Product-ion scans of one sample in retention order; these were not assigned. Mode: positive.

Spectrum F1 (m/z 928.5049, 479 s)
strong (>30%): 220.0684 176.0766
medium (5-30%): 928.5122 414.1178 296.0876 852.4830 221.0714 439.3717 370.1250 205.2011 177.0794 808.4958 853.4874 396.1047 352.1140 247.1806 189.1740 393.3631 238.0788 201.1707 180.1086 261.1945 194.0882 203.1841 117.0793 276.1133 177.1693 315.1673 137.1380 809.4977 315.2365 433.3221 191.1849 95.0542 109.1045
weak (<5%): 202.1749

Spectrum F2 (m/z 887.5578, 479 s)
strong (>30%): 180.1095 430.2871 470.2818 595.3705 303.1798 305.1971
medium (5-30%): 471.2847 596.3764 431.2921 181.1127 304.1828 593.3564 306.1993 293.1942 597.3788 428.2690 166.0952 468.2668 291.1805 301.1631 138.0969 307.2014 594.3561 126.0938 499.3192 319.2098 430.3450 143.1226 168.1085 598.3849
weak (<5%): 290.1760 401.3528 524.3321 180.1469 885.5368 469.2789

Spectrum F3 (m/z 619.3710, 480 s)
strong (>30%): 315.1793 202.0913
medium (5-30%): 327.1793 316.1814 148.0790 619.3719 180.1086 203.0931 328.1831

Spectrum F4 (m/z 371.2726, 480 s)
strong (>30%): 268.2731 147.1221 269.2812
medium (5-30%): 355.2774 145.1072 325.2624 254.2098 199.1555 107.0895 225.1827 255.2171 119.0952 159.1223 161.1365 307.2576 177.0610 261.1959 201.1751 213.1709 211.1550 157.1039 145.0344 353.2690 105.0750 178.1765 317.2338 195.1458 171.1241 148.1288 158.1039 146.1115 143.0946 245.1559 310.2414 137.1322 243.1784

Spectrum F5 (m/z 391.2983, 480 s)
strong (>30%): 145.1064 147.1222 325.2635 309.2683 199.1550 215.1870 213.1731 355.2737 149.1355 353.2632
medium (5-30%): 159.1219 326.2701 119.0915 211.1555 107.0905 371.2680 173.1383 307.2530 201.1709 131.0894 310.2766 161.1400 135.1212 197.1414 337.2638 105.0757 335.2497 143.0906 187.1535 229.1653 133.1056 185.1382 223.1528 169.1057 319.2561 157.1078

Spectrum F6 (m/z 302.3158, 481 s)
strong (>30%): 302.3160
medium (5-30%): 284.3091 180.1097 106.0908 175.1514 119.0906 258.2895 285.3135 161.1353 144.0956 201.1692 181.1122
weak (<5%): 168.1088 141.9575 235.1452 135.0458 151.0974 123.1196 265.1653 191.0935 226.1323 130.0406 179.0293 159.1278 109.0869 137.1020 294.1914 162.1105 102.0893 218.1423 88.0738 224.1310 224.1518 95.1054 109.1062 244.1558

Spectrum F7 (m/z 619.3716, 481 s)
strong (>30%): 315.1797 202.0910
medium (5-30%): 327.1799 619.3718 316.1819 148.0786 203.0948 328.1834 180.1093
weak (<5%): 337.2510

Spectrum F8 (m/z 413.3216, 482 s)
strong (>30%): 119.0904
medium (5-30%): 135.0859 395.3097 107.0914 147.1199 115.0925 411.2700 211.1624 145.1065 187.1526 253.2011 133.1000 120.0933 197.1382 121.1054 375.2583 149.0958 161.1349 137.0661 247.1657 209.1457 103.0565 255.2254 394.2170 215.1486 121.0677 144.0948 223.1562 377.2963 213.1678 113.0984 222.1261 171.1239 129.0799 193.1393 265.1517

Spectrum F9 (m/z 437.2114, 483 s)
strong (>30%): 437.2103
medium (5-30%): 145.1031 341.2129 327.2785 121.1057 199.1504 159.1242 205.1371 137.1140 213.1768 265.1595 149.1392
weak (<5%): 309.2736 323.1998 129.0749 147.1226 107.0914 273.2477 283.1725 180.1086 419.1864 257.1606 255.2254 303.1386 229.2042 232.1114 212.1543 158.1043 168.1125 175.1521 231.1796 288.1175 219.1318 48.9013 216.1995 169.1100

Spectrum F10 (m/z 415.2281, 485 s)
strong (>30%): 119.0902
medium (5-30%): 135.0857 413.2828 107.0904 120.0919 161.1377 105.0731 215.1872 181.1269 130.0696 147.1190 133.1072
weak (<5%): 289.1585 213.1689 357.2913 169.1075

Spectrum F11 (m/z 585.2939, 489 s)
strong (>30%): 583.2770 585.2935 180.1064 287.1474 155.0775 525.2675 568.2649 298.1382 583.3782
medium (5-30%): 301.1777 293.1952 156.0820 177.1272 168.1081 270.1179 402.1915 402.2256 284.1153 497.2432 510.2527 135.0821 442.3142 299.1831 569.2689 523.3129 524.2775 291.2086 297.1341 508.2593 582.3362 351.1762 388.1729 464.1490 467.2921 513.2785 249.2027

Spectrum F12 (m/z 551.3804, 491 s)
strong (>30%): 180.1086
medium (5-30%): 136.1173 259.1908 181.1095 259.1344 303.1854
weak (<5%): 299.1825 137.1188 305.1941

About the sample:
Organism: Homo sapiens
Acquired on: maXis
Study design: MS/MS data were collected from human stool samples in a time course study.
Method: maXis instrument, MS/MS
Material: stool
Study: Human Stool Study from Human Stool
Keywords: Human, Time Course, Stool
Repository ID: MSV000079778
